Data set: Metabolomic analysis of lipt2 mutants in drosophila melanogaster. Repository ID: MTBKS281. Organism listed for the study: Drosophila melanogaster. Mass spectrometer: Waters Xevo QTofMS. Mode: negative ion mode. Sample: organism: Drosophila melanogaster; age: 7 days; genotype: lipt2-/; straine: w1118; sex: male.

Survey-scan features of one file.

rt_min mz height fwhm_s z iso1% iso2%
16.58 155.866 1.0e1 8 - - -
16.58 119.031 9.7e0 7 - - -
16.59 181.068 1.5e1 15 - - -
16.59 115.922 9.1e0 14 - - -
16.60 219.045 1.0e1 4 - - -
16.60 115.007 7.5e0 6 - - -
16.61 171.951 8.1e0 7 - - -
16.61 87.049 4.1e0 8 - - -
16.61 109.043 3.0e0 3 - - -
16.62 137.031 1.3e1 4 - - -
16.62 153.866 8.1e0 4 - - -
16.62 168.991 6.1e0 8 - - -
16.64 181.072 1.4e1 17 - - -
16.64 94.924 1.2e1 7 - - -
16.64 227.194 7.1e0 4 - - -
16.65 754.569 6.9e0 5 - - -
16.66 137.903 1.3e1 4 - - -
16.66 789.486 1.1e1 6 - - -
16.66 753.541 1.1e1 6 - - -
16.66 61.987 8.1e0 17 - - -
16.67 105.020 1.0e1 12 - - -
16.67 145.057 5.1e0 5 - - -
16.67 166.913 4.1e0 6 - - -
16.68 892.572 2.8e1 27 - - -
16.68 945.613 8.8e0 6 - - -
16.68 220.083 8.3e0 6 - - -
16.68 116.927 8.0e0 4 - - -
16.68 99.928 5.1e0 11 - - -
16.69 391.287 1.2e1 4 - - -
16.69 94.927 1.0e1 8 - - -
16.71 132.943 2.8e1 17 - - -
16.71 869.658 1.0e1 6 - - -
16.71 987.656 8.1e0 5 - - -
16.72 796.601 2.8e1 11 - - -
16.72 198.866 1.5e1 4 - - -
16.72 143.101 4.1e0 4 - - -
16.74 284.265 2.5e1 15 - - -
16.74 495.307 2.4e1 7 - - -
16.74 809.624 7.3e0 6 - - -
16.74 123.017 7.1e0 6 - - -
16.75 893.571 1.9e1 18 - - -
16.76 848.431 4.6e0 7 - - -
16.78 91.004 2.1e1 8 - - -
16.78 181.068 1.6e1 13 - - -
16.78 280.245 1.2e1 4 - - -
16.79 181.071 1.2e1 6 - - -
16.79 135.892 1.1e1 4 - - -
16.79 137.035 1.1e1 9 - - -
16.79 99.012 1.0e1 7 - - -
16.79 119.945 6.1e0 5 - - -
16.80 98.939 2.7e1 20 - - -
16.80 229.018 1.9e1 12 - - -
16.80 893.553 1.8e1 10 - - -
16.80 119.035 1.5e1 15 - - -
16.80 806.641 7.4e0 11 - - -
16.80 83.024 6.1e0 6 - - -
16.81 201.859 2.3e1 6 - - -
16.81 868.632 1.1e1 11 - - -
16.82 253.218 1.6e1 12 - - -
16.84 946.625 9.1e0 5 - - -
16.85 281.246 2.3e1 6 - - -
16.86 307.013 6.1e0 4 - - -
16.87 869.639 1.2e1 10 - - -
16.87 87.009 8.1e0 13 - - -
16.87 946.594 7.1e0 5 - - -
16.87 123.010 4.1e0 6 - - -
16.88 102.929 1.7e1 5 - - -
16.88 945.623 1.0e1 6 - - -
16.89 909.661 1.4e1 6 - - -
16.89 74.943 9.1e0 9 - - -
16.89 96.921 5.1e0 8 - - -
16.91 108.903 7.1e0 7 - - -
16.92 201.856 2.2e1 6 - - -
16.92 105.020 1.1e1 4 - - -
16.93 281.250 2.4e1 17 - - -
16.93 150.885 1.0e1 8 - - -
16.93 201.100 8.1e0 6 - - -
16.93 987.620 6.1e0 7 - - -
16.94 199.168 1.5e1 9 - - -
16.94 367.363 1.3e1 6 - - -
16.94 911.682 1.3e1 8 - - -
16.94 318.011 8.1e0 6 - - -
16.95 117.018 1.4e1 4 - - -
16.97 132.946 2.6e1 9 - - -
16.97 742.549 1.7e1 5 - - -
16.97 153.874 8.5e0 5 - - -
16.99 119.034 2.5e1 8 - - -
16.99 146.980 7.1e0 6 - - -
17.00 687.480 2.6e1 4 - - -
17.01 104.956 2.5e1 3 - - -
17.01 99.006 1.7e1 7 - - -
17.02 125.042 2.1e1 5 - - -
17.04 254.968 2.8e1 5 - - -
17.04 700.889 1.8e1 4 - - -
17.06 534.910 2.0e1 3 - - -
17.07 572.922 1.7e1 8 - - -
17.09 173.106 1.9e1 3 - - -
17.09 100.936 1.4e1 4 - - -
17.10 556.929 2.7e1 6 - - -
17.10 116.929 5.1e0 6 - - -
17.11 444.943 2.8e1 4 - - -
17.11 270.977 2.5e1 4 - - -
17.11 760.911 1.3e1 4 - - -
17.13 714.927 1.5e1 3 - - -
17.13 350.958 8.0e0 6 - - -
17.14 316.978 1.0e1 4 - - -
17.14 956.889 6.1e0 6 - - -
17.15 820.911 8.9e0 4 - - -
17.17 400.959 1.9e1 9 - - -
17.17 631.910 8.1e0 5 - - -
17.17 772.860 5.1e0 5 - - -
17.21 181.067 1.6e1 6 - - -
17.21 110.941 9.1e0 8 - - -
17.21 270.974 7.1e0 11 - - -
17.21 329.961 6.1e0 4 - - -
17.22 370.925 2.3e1 5 - - -
17.22 390.930 2.0e1 6 - - -
17.23 145.944 1.2e1 7 - - -
17.23 666.870 4.1e0 4 - - -
17.24 91.001 3.1e0 7 - - -
17.25 158.995 1.0e1 5 - - -
17.25 110.941 9.1e0 8 - - -
17.25 112.936 6.8e0 5 - - -
17.27 426.906 6.0e0 5 - - -
17.28 384.935 2.8e1 8 - - -
17.28 422.925 8.4e0 6 - - -
17.29 128.959 2.8e1 11 - - -
17.29 154.935 1.7e1 8 - - -
17.29 192.888 8.1e0 3 - - -
17.29 164.915 3.8e0 3 - - -
17.30 126.956 1.6e1 13 - - -
17.30 300.959 9.1e0 6 - - -
17.30 570.883 6.1e0 6 - - -
17.31 232.978 2.6e1 7 - - -
17.31 241.976 2.0e1 7 - - -
17.31 214.937 2.0e1 10 - - -
17.32 202.914 1.5e1 4 - - -
17.32 400.951 1.1e1 8 - - -
17.32 566.905 9.1e0 6 - - -
17.32 146.904 8.1e0 9 - - -
17.32 156.928 7.1e0 7 - - -
17.32 342.949 5.3e0 6 - - -
17.32 662.819 5.1e0 5 - - -
17.34 112.982 1.7e1 5 - - -
17.34 196.879 8.6e0 5 - - -
17.34 246.965 8.1e0 7 - - -
17.34 169.953 4.1e0 6 - - -
17.35 158.921 2.6e1 16 - - -
17.35 116.929 8.1e0 6 - - -
17.35 182.077 3.0e0 5 - - -
17.36 160.918 1.7e1 8 - - -
17.36 340.944 1.2e1 4 - - -
17.37 162.916 1.2e1 9 - - -
17.37 219.919 8.1e0 12 - - -
17.37 482.932 8.1e0 5 - - -
17.37 100.914 3.0e0 5 - - -
17.38 136.866 9.1e0 6 - - -
17.40 212.936 2.0e1 7 - - -
17.40 185.959 1.0e1 5 - - -
17.40 102.910 2.0e0 3 - - -
17.41 132.869 2.0e1 9 - - -
17.41 308.959 1.6e1 8 - - -
17.41 194.882 1.5e1 9 - - -
17.41 314.973 1.1e1 9 - - -
17.42 207.930 9.1e0 5 - - -
17.43 178.939 1.0e1 2 - - -
17.43 732.879 4.1e0 2 - - -
17.44 172.828 4.1e0 8 - - -
17.45 181.068 2.9e1 8 - - -
17.45 162.914 1.0e1 13 - - -
17.45 173.969 9.5e0 4 - - -
17.45 157.984 4.1e0 3 - - -
17.47 119.033 1.1e1 12 - - -
17.47 208.934 5.1e0 5 - - -
17.47 574.860 3.0e0 6 - - -
17.49 134.867 2.7e1 11 - - -
17.49 230.951 2.1e1 4 - - -
17.49 232.973 1.6e1 6 - - -
17.49 158.985 1.2e1 5 - - -
17.49 185.966 1.0e1 9 - - -
17.49 116.969 9.3e0 7 - - -
17.49 89.021 6.1e0 13 - - -
17.49 227.948 6.1e0 6 - - -
17.50 186.963 1.9e1 4 - - -
17.51 116.972 1.1e1 8 - - -
17.51 118.931 1.0e1 8 - - -
17.51 238.995 6.4e0 7 - - -
17.51 312.950 5.1e0 6 - - -
17.51 142.022 4.6e0 4 - - -
17.51 144.978 4.1e0 11 - - -
17.52 232.980 1.9e1 15 - - -
17.52 340.942 8.1e0 4 - - -
17.53 284.989 6.1e0 6 - - -
17.56 192.960 1.8e1 14 - - -
17.56 162.919 7.1e0 4 - - -
17.56 208.920 4.1e0 6 - - -
17.57 216.926 2.4e1 10 - - -
17.57 119.033 6.1e0 4 - - -
17.57 469.907 2.0e0 4 - - -
17.58 420.940 4.1e0 4 - - -
